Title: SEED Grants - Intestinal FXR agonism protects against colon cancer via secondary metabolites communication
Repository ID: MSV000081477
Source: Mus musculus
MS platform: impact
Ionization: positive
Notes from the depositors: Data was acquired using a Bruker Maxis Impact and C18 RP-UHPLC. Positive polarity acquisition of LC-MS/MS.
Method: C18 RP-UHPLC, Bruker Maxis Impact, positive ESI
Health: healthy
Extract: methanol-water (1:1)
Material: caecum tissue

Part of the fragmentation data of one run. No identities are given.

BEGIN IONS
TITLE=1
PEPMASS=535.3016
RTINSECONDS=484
118.0636 5
118.9480 4
119.0820 4
123.0826 4
133.0982 4
171.1248 4
184.9761 5
191.1820 4
193.0850 3
197.0865 4
199.0224 3
205.1104 4
225.9135 5
232.1173 3
243.0588 3
251.1980 5
256.9902 4
265.1920 3
267.0556 4
272.1058 6
274.9594 3
283.2428 3
317.1582 4
323.1325 3
341.2947 4
343.2700 4
346.2750 4
354.9210 3
374.7969 3
440.7975 5
442.9518 4
505.2575 4
532.3886 4
533.3383 5
533.6996 4
535.3024 100
END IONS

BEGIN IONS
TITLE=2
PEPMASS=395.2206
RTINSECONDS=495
116.9748 14
131.0004 13
141.0223 9
145.0166 12
147.0120 13
148.9631 16
149.0082 11
153.0228 12
157.0145 10
158.9942 19
161.0117 11
163.0038 8
167.0387 18
170.9948 30
171.0457 9
172.9912 12
173.0102 24
174.9899 100
176.9868 26
177.0063 22
179.0014 11
181.0519 17
184.9854 8
185.0070 13
185.0444 9
187.0019 8
187.0264 17
189.0060 72
191.0083 18
199.0247 11
203.0228 16
209.0757 13
217.0394 8
227.0508 9
349.1882 14
367.1999 17
END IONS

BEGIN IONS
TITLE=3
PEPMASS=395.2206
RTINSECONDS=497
116.9748 14
130.9990 22
134.9936 10
142.9991 20
145.0157 13
148.9625 25
149.0119 13
152.9965 6
156.9801 10
158.9766 8
158.9952 11
163.0235 8
167.0188 7
169.0535 7
170.9953 23
173.0096 25
174.9900 100
176.9821 10
177.0069 31
179.0052 11
184.9904 7
185.0128 9
187.0244 11
189.0052 60
191.0005 18
191.0246 19
199.0283 6
199.0657 9
201.0413 7
203.0193 19
205.0147 7
217.0344 6
313.1731 9
325.1491 7
349.1872 9
367.1980 13
END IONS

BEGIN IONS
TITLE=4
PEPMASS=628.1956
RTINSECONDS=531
147.0689 6
168.0567 6
169.0572 6
203.0275 6
223.0641 43
224.0624 23
225.0437 47
226.0451 8
227.0303 8
267.0007 13
268.0019 12
268.9774 13
281.0547 13
282.0517 8
285.0094 37
286.9997 9
299.0597 38
300.0626 18
301.0615 13
303.0195 7
341.0128 12
342.0284 5
343.0158 6
355.0694 100
356.0672 34
357.0649 30
359.0318 46
360.0149 6
361.0257 5
371.1054 14
372.1082 9
373.0828 21
374.0858 9
429.0954 11
611.4570 6
625.0428 7
END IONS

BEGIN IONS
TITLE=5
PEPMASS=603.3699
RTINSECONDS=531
153.0944 8
209.9888 9
212.0318 5
226.9156 8
311.1343 6
321.2365 6
389.7971 5
437.2622 5
454.8051 6
468.9416 6
484.6763 6
502.6812 6
586.3705 5
601.4381 6
603.3646 100
END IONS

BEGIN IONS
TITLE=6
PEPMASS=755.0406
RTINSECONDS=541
87.0430 40
117.0916 46
175.1320 75
233.1742 75
241.1256 35
255.1606 39
279.9050 33
284.8131 44
313.2051 40
314.2108 37
331.2083 60
333.2878 35
349.1770 33
363.3315 37
365.1097 40
389.2511 85
390.2544 44
431.7158 36
443.2276 35
447.2981 60
450.9739 36
470.3654 41
494.9714 37
498.6017 34
503.3137 43
505.3290 96
506.3443 100
563.3714 97
564.3846 72
601.0352 33
621.4269 96
641.4394 34
679.4659 93
719.4982 35
722.4473 38
737.4877 53
END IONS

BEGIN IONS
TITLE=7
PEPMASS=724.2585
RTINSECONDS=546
101.0735 3
175.1322 3
190.9039 2
209.1001 2
229.0775 2
234.9008 2
250.1853 2
257.8864 2
312.1504 2
341.0476 2
353.0575 2
355.0200 2
474.3080 2
475.9519 2
526.3546 2
627.1659 2
667.1998 6
668.1946 3
683.2325 100
684.2356 34
685.2323 41
685.5682 4
686.2310 10
703.2448 3
END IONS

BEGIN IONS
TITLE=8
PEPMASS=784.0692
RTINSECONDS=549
99.0670 30
115.0758 29
117.0908 46
160.0323 38
175.1319 81
186.1251 51
192.1301 40
204.1557 36
233.1055 50
233.1747 48
256.1525 41
259.0357 33
264.2673 50
314.2095 43
349.1548 36
438.8048 31
466.3033 38
505.3336 98
520.6793 34
562.3742 33
581.0492 45
583.2706 39
590.7928 30
596.7338 34
619.4115 30
621.4222 100
646.8624 37
673.0805 41
678.4614 32
679.4597 62
684.9855 34
701.4651 31
719.4882 48
729.4961 40
737.5102 35
777.5379 45
END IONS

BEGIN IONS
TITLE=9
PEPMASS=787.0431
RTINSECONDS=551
87.0462 4
167.0370 3
215.1460 4
215.1705 4
217.9642 3
224.1636 5
233.1722 3
234.1843 3
235.1580 3
294.8665 4
301.0816 3
311.9023 3
313.2038 3
326.8436 4
331.2164 3
332.2187 3
349.2556 3
370.0860 3
371.2319 3
387.2380 4
389.2388 6
406.9633 4
418.2967 5
447.2935 12
448.2884 4
459.2536 3
498.9062 4
505.2816 4
505.3357 11
563.3830 8
621.4154 7
638.6011 3
673.4538 3
679.4586 4
785.5368 6
787.0425 100
END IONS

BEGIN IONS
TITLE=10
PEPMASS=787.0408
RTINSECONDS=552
117.0906 6
175.1396 7
203.0925 5
233.1759 11
251.0479 4
273.1695 6
277.0675 4
311.2065 4
311.2383 4
371.2380 5
389.2541 11
390.2559 4
430.2976 4
443.2661 4
445.2802 3
447.2875 13
448.3003 7
505.3307 6
506.3279 5
516.8478 5
563.3809 14
573.4927 3
596.5842 4
621.4058 11
639.5926 4
641.9393 5
679.4576 13
680.4877 3
725.1030 4
737.5117 5
784.5479 3
785.1166 3
785.5184 6
787.0427 100
END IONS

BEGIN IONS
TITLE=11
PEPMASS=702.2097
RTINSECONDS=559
86.0998 10
125.0013 15
151.0449 7
167.0571 17
179.0407 7
184.0746 49
199.1447 7
223.0673 40
225.0493 10
226.0469 12
227.0238 9
267.0049 15
281.0535 11
282.0526 12
284.8169 8
285.0089 48
286.0092 23
297.0797 17
299.0600 54
300.0643 13
301.0595 19
303.0183 12
304.0190 10
341.0171 17
355.0692 100
356.0711 32
357.0710 31
359.0298 53
360.0344 13
371.1020 30
372.1073 8
373.0771 10
429.0939 23
445.1143 12
445.3394 7
699.9836 9
END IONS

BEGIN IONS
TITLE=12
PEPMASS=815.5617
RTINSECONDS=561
101.0974 8
108.0873 6
115.0750 7
117.0900 28
157.1230 8
175.1343 35
176.1379 4
184.0733 5
197.1151 5
215.1442 7
233.1746 27
234.1770 5
284.8208 6
291.2217 10
313.2020 6
331.2038 9
371.2402 5
380.7584 5
389.2489 9
429.2789 6
447.2946 12
467.3056 4
487.3215 4
503.3152 5
505.3362 19
525.3599 7
563.3799 14
619.4114 4
621.4136 14
679.4595 13
680.4693 8
737.5047 12
738.5078 8
795.5524 14
796.5562 5
815.5624 100
END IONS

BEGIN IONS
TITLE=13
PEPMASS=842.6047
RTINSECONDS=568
108.0886 17
117.0891 53
157.1203 40
175.1332 32
190.9037 22
191.0219 16
233.1714 30
264.8590 17
290.1614 17
291.2106 24
301.2079 20
313.1979 35
331.2088 31
349.2551 23
371.2357 24
387.2268 18
389.2533 51
445.2887 26
447.2937 82
505.3339 100
545.3783 17
563.3753 60
564.3793 25
621.4221 59
622.4078 17
670.9583 19
679.4580 75
680.4748 32
718.5061 18
729.0061 18
737.4970 41
795.5424 44
825.5693 30
826.5917 20
838.5634 17
840.5988 21
END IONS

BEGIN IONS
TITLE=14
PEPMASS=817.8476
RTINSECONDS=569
87.0460 12
117.0924 88
157.1224 21
166.1253 15
175.1339 100
186.1227 15
215.1456 25
233.1729 67
234.1734 15
291.2165 30
380.2437 26
387.2290 17
389.2608 14
438.2906 13
438.7932 15
447.2890 26
448.2920 12
467.3105 16
473.9702 12
505.3346 31
525.3473 25
545.3538 14
554.3712 18
563.3693 33
583.3940 14
621.4106 35
641.9268 12
642.4500 11
670.4571 13
679.4601 28
687.4877 12
699.9673 11
737.4974 18
795.5485 35
815.5670 27
816.0679 12
END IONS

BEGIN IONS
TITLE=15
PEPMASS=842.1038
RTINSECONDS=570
99.0831 37
108.0847 31
115.0752 20
117.0919 41
175.1304 47
186.1250 31
215.1576 21
233.1813 33
234.1755 21
313.2039 28
331.2042 18
371.2419 36
389.2515 100
425.2361 17
445.2831 30
447.2909 87
448.2958 29
505.3388 56
506.3346 29
541.3995 20
545.3668 23
561.3693 22
563.3763 61
564.3810 21
619.4003 33
621.4117 52
622.4326 18
677.4445 19
679.4644 52
680.4722 27
735.5001 29
737.5025 90
738.5239 21
795.5411 19
795.5684 22
840.3296 19
END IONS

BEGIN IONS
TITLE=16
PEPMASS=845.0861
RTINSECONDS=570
117.0893 7
148.0539 5
157.1232 5
175.1319 10
186.1220 12
215.1406 4
216.1471 5
233.1737 6
255.1518 4
291.2177 5
303.8295 4
323.2105 4
331.2112 9
389.2534 18
430.9541 4
447.2924 11
448.2903 5
505.3354 24
554.3695 5
561.3683 5
563.3837 7
564.3785 5
620.4127 4
621.4178 16
622.4372 5
678.4677 7
679.4554 13
680.4695 7
681.4694 4
714.7449 4
736.4916 4
737.5054 15
738.4990 7
739.5449 4
795.5470 13
845.0814 100
END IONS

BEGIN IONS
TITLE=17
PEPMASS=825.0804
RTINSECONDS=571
99.0819 37
115.0751 27
117.0901 73
157.1270 24
175.1327 100
233.1786 52
291.2156 34
313.1968 23
371.2436 27
389.2548 58
438.2856 25
447.2950 34
454.9703 31
487.3135 22
496.3294 58
505.3332 43
525.3529 35
551.3658 26
554.3731 91
563.3765 63
583.3897 45
583.8956 32
612.4097 26
612.9128 45
621.4169 59
641.4441 39
641.9340 23
670.4550 33
670.9655 32
679.4686 34
680.4614 31
699.4777 33
728.4920 22
737.5010 48
795.5403 27
796.5441 30
END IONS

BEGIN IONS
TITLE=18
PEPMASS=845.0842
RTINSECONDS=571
97.0639 3
99.0839 5
115.0735 7
117.0888 7
175.1307 7
177.1269 3
233.1776 7
291.2225 4
389.2514 15
390.2524 6
445.3245 3
447.2895 18
448.2989 5
505.3304 11
506.3414 4
540.9699 3
545.3760 7
563.3773 5
564.3878 3
612.9257 5
621.4158 20
622.4171 3
642.4465 6
679.4694 9
680.4745 3
719.4938 3
737.5067 5
738.5043 7
739.4991 4
758.0060 3
795.5457 9
826.0746 3
826.5731 3
840.5629 3
843.5488 5
845.0854 100
END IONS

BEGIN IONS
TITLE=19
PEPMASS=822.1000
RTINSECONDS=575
117.0915 75
175.1337 67
186.1255 26
215.1432 25
233.1752 100
291.2200 41
349.2629 25
380.2484 42
389.2500 78
447.2919 80
467.3080 34
493.6638 25
496.3332 28
496.8280 38
505.3382 75
525.3471 60
525.8551 24
554.3683 50
563.3815 67
583.3894 33
583.8916 30
612.4154 39
612.9165 33
621.4271 64
641.4368 71
641.9352 72
670.4535 41
671.4572 27
679.4600 49
699.4810 31
728.4959 51
737.5067 50
738.5092 36
795.5352 36
796.5474 25
815.5603 33
END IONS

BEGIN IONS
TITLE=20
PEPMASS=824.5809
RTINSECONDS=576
115.0770 35
117.0927 76
157.1230 47
175.1339 97
186.1259 45
233.1734 57
291.2173 49
389.2487 42
438.2867 36
447.2923 58
467.3179 44
493.3272 64
496.3307 38
505.3363 60
512.6679 40
525.3535 57
525.8493 41
551.3700 37
554.3712 100
554.8752 43
563.3700 34
612.4116 61
612.9124 47
621.4187 43
641.4370 45
641.9359 57
670.4499 32
670.9595 32
679.4572 55
699.4738 59
699.9763 46
737.5018 72
758.0249 35
758.5234 35
795.5441 66
796.5443 38
END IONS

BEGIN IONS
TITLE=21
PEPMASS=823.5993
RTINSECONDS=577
115.0753 31
117.0919 71
157.1212 31
175.1321 100
186.1222 26
233.1753 81
380.2457 28
389.2467 37
409.2664 26
438.2838 49
447.2915 55
467.3084 37
467.8121 44
496.3306 43
505.3360 67
525.3474 41
551.6990 30
554.8739 31
563.3776 39
583.3931 56
583.8886 35
612.4166 47
612.9160 37
621.4186 51
641.4355 43
670.4542 39
670.9565 31
679.4698 47
699.4794 26
699.9846 27
728.4983 32
737.5044 45
795.5482 55
796.5460 29
815.5568 26
816.0555 27
END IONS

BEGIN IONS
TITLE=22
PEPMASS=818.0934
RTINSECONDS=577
115.0751 35
117.0925 54
157.1238 31
175.1333 87
186.1276 27
233.1755 100
291.2187 23
389.2499 21
409.2696 24
409.7623 17
429.2828 28
438.2862 30
438.7857 15
447.2958 43
467.8100 25
487.3237 31
496.3287 22
505.3314 39
506.3428 19
525.3544 35
554.8901 19
555.3806 15
563.3806 38
564.3765 17
621.4164 49
641.4280 14
670.4548 20
679.4588 60
680.4678 13
699.4734 22
700.4792 15
728.4969 19
737.4968 30
738.4985 19
795.5482 44
796.5457 18
END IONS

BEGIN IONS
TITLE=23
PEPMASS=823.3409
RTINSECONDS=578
115.0774 40
117.0912 44
157.1216 36
175.1341 77
186.1235 37
215.1471 45
233.1756 100
291.2176 46
389.2533 38
409.2663 57
429.2817 38
438.2911 59
438.7911 43
447.2915 65
467.3106 35
473.9803 34
496.3264 56
505.3380 91
525.3502 41
554.3696 68
554.8685 43
563.3716 65
583.3931 48
583.8914 46
612.4165 46
621.4226 52
622.4244 39
641.4344 63
641.9376 58
670.4595 59
670.9573 63
679.4601 57
699.9826 48
737.5038 50
738.5045 37
795.5425 77
END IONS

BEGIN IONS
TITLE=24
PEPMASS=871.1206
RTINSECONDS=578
117.0906 46
118.0902 14
157.1140 16
175.1356 55
186.1289 24
215.1469 17
233.1710 64
234.1750 13
313.1982 35
331.2093 42
389.2475 41
407.3193 23
447.2924 49
483.3612 17
487.3204 13
505.3352 100
525.3519 13
532.3617 13
562.3594 12
563.3784 68
564.3946 13
612.4071 14
619.4007 13
621.4200 75
622.4273 14
623.4343 13
679.4631 55
680.4637 14
737.5066 62
795.5411 48
796.5593 12
825.8067 24
826.0645 38
826.3322 34
827.0948 13
853.5897 28
END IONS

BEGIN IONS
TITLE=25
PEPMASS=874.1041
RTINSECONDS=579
117.0911 4
175.1302 13
186.1354 6
233.1781 8
253.1605 4
313.2002 5
331.2041 6
371.2349 4
387.2419 3
389.2549 17
427.2672 4
428.2661 3
429.2767 5
447.2919 16
448.2947 4
463.2876 3
505.3390 10
506.3484 7
545.3800 4
563.3792 9
564.3861 6
621.4265 11
642.4492 4
678.4427 4
679.4700 15
680.4640 9
736.4921 3
737.5098 11
738.5138 5
739.5024 4
795.5495 9
796.5624 4
841.5770 3
853.5778 7
854.5944 4
874.1045 100
END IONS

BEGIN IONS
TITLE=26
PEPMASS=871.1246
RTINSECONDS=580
87.0451 19
99.0823 43
115.0745 36
117.0921 35
157.1225 40
175.1334 76
186.1237 31
215.1660 16
233.1756 53
244.1648 53
291.2142 34
313.2004 16
357.1415 16
371.2417 15
389.2549 28
390.2511 22
429.2814 18
447.2946 73
448.2967 32
487.3297 15
505.3365 100
507.3428 18
563.3782 61
564.3763 22
621.4200 83
622.4232 19
637.4229 18
677.4511 36
679.4566 40
737.5022 59
738.5181 17
795.5410 53
825.8124 25
826.3281 15
826.8432 26
853.5781 39
END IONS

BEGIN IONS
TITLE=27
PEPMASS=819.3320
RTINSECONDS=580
87.0454 21
99.0814 33
108.0864 26
115.0744 49
117.0898 66
157.1220 36
175.1335 100
186.1226 34
233.1727 76
234.1812 23
291.2164 43
313.1994 40
371.2400 41
380.2441 20
389.2504 34
429.2830 22
447.2913 62
467.3007 30
505.3421 50
506.3343 23
525.3516 38
525.8533 30
554.3703 24
563.3767 56
564.3818 27
612.9229 28
621.4186 68
641.4342 24
670.4501 30
679.4584 39
699.4750 23
699.9818 23
737.5069 58
738.5125 23
795.5441 65
796.5531 27
END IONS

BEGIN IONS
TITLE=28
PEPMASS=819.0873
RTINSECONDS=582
115.0769 30
117.0921 99
157.1215 46
175.1328 100
195.1485 21
233.1757 71
234.1788 25
291.2175 63
371.2381 22
389.2482 46
409.2621 31
438.2875 25
447.2915 71
467.3087 19
487.3275 28
496.3258 35
496.8252 19
505.3318 69
513.0068 18
525.3505 35
545.3637 20
554.3752 27
563.3832 66
564.3803 19
583.3881 34
584.3886 21
612.4093 22
621.4193 62
622.4216 18
670.4522 17
679.4587 49
699.4822 17
699.9766 35
728.5016 18
737.5001 40
795.5526 19
END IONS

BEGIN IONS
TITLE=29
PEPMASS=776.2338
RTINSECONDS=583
117.0966 7
149.0445 10
167.0577 18
175.1380 7
208.0381 7
223.0641 32
224.0632 16
225.0388 20
239.0919 7
267.0021 7
281.0534 13
285.0054 12
287.0048 9
297.0877 8
299.0683 34
300.0609 19
301.0639 12
303.0169 11
304.0191 9
341.0164 14
355.0722 100
356.0715 8
357.0583 10
359.0303 43
360.0219 13
361.0269 9
371.1024 24
372.0935 11
373.0844 21
374.0862 11
429.0924 14
505.3449 11
532.0287 8
621.4152 9
690.4965 10
741.7037 15
END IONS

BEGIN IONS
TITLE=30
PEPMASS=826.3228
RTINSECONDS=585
117.0907 45
157.1222 30
175.1337 65
233.1753 41
313.2014 30
389.2503 50
409.2694 31
409.7678 32
438.2867 39
447.2943 54
467.3086 45
493.3312 41
505.3419 46
525.3497 67
532.0236 31
551.3715 32
554.3678 54
554.8720 56
563.3754 39
583.3887 61
583.8966 50
612.4180 73
612.9136 33
621.4175 35
641.4354 43
641.9384 40
670.9622 38
679.4620 37
699.4803 48
699.9814 55
700.4817 33
737.5025 48
757.5189 32
795.5497 59
816.0597 30
826.3205 100
END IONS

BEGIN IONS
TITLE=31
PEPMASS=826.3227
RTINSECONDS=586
115.0746 32
117.0922 67
175.1340 45
186.1256 31
233.1734 55
291.2180 37
389.2532 51
409.2694 46
438.2894 35
438.7869 35
447.2900 57
467.3076 36
496.3275 39
505.3369 48
512.6758 40
525.3539 57
525.8520 40
554.3715 72
563.3829 41
583.3934 57
583.8937 30
612.4124 54
621.4184 43
641.4345 50
641.9339 35
670.4551 53
670.9604 43
679.4667 40
699.4755 53
699.9840 33
728.4950 41
729.0009 32
737.5026 44
738.5068 33
795.5547 47
826.3232 100
END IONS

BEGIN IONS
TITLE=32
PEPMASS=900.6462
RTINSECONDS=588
115.0766 30
117.0913 49
157.1212 35
159.1370 25
175.1342 88
176.1409 25
204.1562 21
233.1758 66
244.1646 32
273.2082 19
313.1974 21
331.2083 39
371.2373 20
389.2579 50
447.2930 55
448.2968 20
505.3304 89
532.3701 18
561.3791 18
563.3763 57
564.3732 23
621.4100 54
622.4322 19
641.9476 22
679.4632 100
680.4737 34
682.4682 20
737.4990 71
738.4993 25
793.5404 18
795.5472 59
796.5535 26
853.5828 36
854.5742 34
862.8495 20
899.1277 18
END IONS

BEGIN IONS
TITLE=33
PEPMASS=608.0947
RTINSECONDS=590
99.0822 47
197.1294 37
209.1139 23
224.8766 26
291.9019 24
342.7862 23
371.2449 32
380.2485 41
382.3126 27
389.2590 75
390.2621 27
400.2663 25
400.7841 26
410.2647 27
438.2909 72
447.2939 100
448.2980 57
467.3101 51
496.3257 26
505.3314 47
506.3449 36
525.8492 46
527.3456 25
553.3707 23
554.3751 36
563.3828 90
564.3806 31
574.3876 25
574.8959 26
583.4111 24
603.4185 42
605.4291 24
END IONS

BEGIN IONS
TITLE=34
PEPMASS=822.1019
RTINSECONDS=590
117.0916 78
157.1236 38
175.1333 82
215.1463 36
233.1742 100
389.2516 54
409.2653 55
438.2892 51
447.2954 84
467.3085 71
467.8105 37
496.3288 60
496.8346 34
505.3331 88
525.3570 63
525.8537 34
554.3738 39
554.8710 35
563.3762 70
583.3919 55
583.8937 37
612.4094 40
621.4194 77
641.4283 44
641.9405 41
670.4526 72
670.9608 34
679.4639 59
699.4747 39
699.9778 42
728.4944 39
728.9963 41
737.5053 73
758.0214 38
786.5438 36
795.5424 75
END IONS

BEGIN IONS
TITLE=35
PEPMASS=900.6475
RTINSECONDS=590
115.0776 33
117.0911 86
157.1222 57
173.1168 26
175.1354 43
176.1338 24
206.1436 26
233.1783 45
234.1742 27
273.1951 23
291.2149 36
302.2002 25
331.2089 40
367.2572 25
389.2586 60
390.2546 29
447.2903 100
487.3248 25
505.3358 84
506.3506 29
545.3692 38
563.3790 100
564.3889 47
603.4083 24
612.4008 23
619.4076 36
621.4167 64
622.4255 63
678.4482 27
679.4601 96
680.4664 67
737.5026 66
738.5029 41
795.5504 62
796.5448 36
853.5799 73
END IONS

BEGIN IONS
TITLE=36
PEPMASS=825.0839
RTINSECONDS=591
115.0758 34
117.0907 59
175.1353 71
186.1237 54
233.1744 100
291.2183 50
351.2245 37
380.2438 51
389.2505 58
409.2649 52
438.2850 51
447.2928 62
467.3045 38
467.8137 34
473.9838 43
496.3296 44
496.8327 42
505.3352 73
525.3514 67
554.3681 75
554.8704 34
563.3725 68
583.3998 44
612.4142 62
621.4216 54
641.4355 56
641.9402 44
670.4554 58
679.4627 70
699.4895 41
728.4935 33
728.9961 44
737.5024 57
758.0189 51
786.5378 41
795.5502 44
END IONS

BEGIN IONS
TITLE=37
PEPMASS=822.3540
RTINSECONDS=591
117.0916 100
175.1328 83
186.1252 79
233.1750 99
291.2162 38
380.2432 32
389.2521 40
409.2643 44
429.2832 39
438.2906 43
447.2929 78
454.9639 44
467.3079 64
467.8080 39
496.3288 46
505.3342 64
525.3492 54
525.8533 38
554.3692 57
554.8753 45
563.3758 61
583.3951 52
583.8947 31
612.4123 65
612.9158 32
621.4171 61
641.4390 49
641.9315 34
670.4518 38
679.4618 65
699.4748 49
699.9761 34
728.4991 36
729.0012 31
737.5001 59
795.5470 54
END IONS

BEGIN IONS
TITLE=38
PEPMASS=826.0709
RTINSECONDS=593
117.0921 36
175.1316 33
186.1237 27
233.1762 40
380.2470 18
389.2526 25
409.2670 21
438.2844 27
438.7888 18
447.2915 34
467.3080 32
493.3259 26
496.3331 44
496.8355 21
505.3373 30
525.3470 27
525.8549 23
554.3718 36
563.3799 27
583.3920 25
583.8976 20
612.4094 28
612.9135 20
621.4261 30
641.4327 18
641.9390 25
670.4542 37
670.9570 20
679.4627 34
728.4968 29
728.9996 20
737.5026 30
757.5237 18
758.0249 23
795.5388 23
826.0676 100
END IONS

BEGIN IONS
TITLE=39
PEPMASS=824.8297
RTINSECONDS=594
117.0915 78
175.1338 78
186.1241 62
233.1759 100
313.2018 41
371.2407 47
380.2457 37
389.2513 62
409.2672 58
438.2913 73
447.2955 67
467.3062 66
467.8107 41
473.9789 43
496.3316 70
496.8344 56
505.3370 56
525.3553 55
554.3719 76
554.8748 48
563.3806 58
564.3779 39
583.3943 73
583.8953 46
612.4147 53
612.9121 47
621.4167 65
641.4326 70
641.9354 52
670.4540 56
670.9567 46
679.4584 67
699.4752 59
699.9832 40
737.5035 63
795.5485 69
END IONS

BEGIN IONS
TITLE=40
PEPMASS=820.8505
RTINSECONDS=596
115.0772 30
117.0919 84
157.1233 33
175.1335 92
186.1246 53
233.1743 100
291.2165 45
313.1997 27
389.2533 32
409.2664 47
438.2864 26
447.2930 92
448.2942 24
467.3092 46
496.3300 35
505.3362 73
506.3374 28
525.3517 40
525.8564 29
545.3697 25
554.3709 57
554.8743 44
563.3768 75
583.3967 35
583.8923 27
612.4128 31
621.4191 67
641.4348 44
641.9395 26
670.9565 24
679.4617 51
699.4745 24
728.4959 29
737.4996 56
738.5018 30
795.5459 54
END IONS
